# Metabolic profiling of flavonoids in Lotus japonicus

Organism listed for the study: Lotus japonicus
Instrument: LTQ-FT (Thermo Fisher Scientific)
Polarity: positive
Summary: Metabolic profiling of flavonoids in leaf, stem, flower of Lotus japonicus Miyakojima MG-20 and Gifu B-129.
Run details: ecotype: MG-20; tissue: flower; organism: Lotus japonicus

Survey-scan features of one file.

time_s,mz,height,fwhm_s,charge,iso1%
1742,388.0920,8.3e3,9,-,-
1742,1155.2569,6.7e3,23,-,-
1742,380.0270,6.6e3,23,-,-
1742,757.0928,6.5e3,16,-,-
1742,780.1694,5.2e3,23,-,-
1742,757.1335,5.0e3,17,-,-
1744,379.0387,2.4e4,119,-,-
1744,377.0416,2.2e4,120,-,-
1744,757.2714,2.1e4,16,-,-
1744,297.5846,1.8e4,16,2,41
1744,388.0968,1.4e4,28,-,-
1744,757.1478,1.3e4,21,-,-
1744,818.9834,1.2e4,14,-,-
1744,390.1058,9.3e3,14,-,-
1744,781.1814,8.2e3,21,-,-
1744,765.2339,4.6e3,11,-,-
1747,667.2756,1.5e4,10,-,-
1747,1176.3936,1.4e4,12,-,-
1747,390.0988,8.0e3,23,-,-
1749,420.1802,3.4e4,80,-,-
1749,294.2640,2.7e4,22,-,-
1749,1140.6123,8.3e3,34,-,-
1751,811.3965,8.1e3,55,-,-
1754,839.3234,3.7e4,11,-,-
1754,1134.5583,1.4e4,15,-,-
1757,454.1203,3.3e4,15,-,-
1757,765.1858,2.5e4,12,-,-
1757,411.1629,1.8e4,12,-,-
1757,610.1774,1.5e4,16,-,-
1757,371.6027,1.3e4,12,-,-
1760,376.0336,2.4e4,56,-,-
1760,743.1842,2.1e4,12,-,-
1760,559.3533,8.0e3,22,-,-
1760,367.2349,6.5e3,106,3,65
1760,376.0298,5.9e3,22,-,-
1763,1101.6557,4.2e4,1083,1,68
1763,596.1829,3.0e4,14,-,-
1763,367.1027,2.9e4,17,-,-
1763,348.1250,2.5e4,13,-,-
1763,480.1831,2.2e4,14,-,-
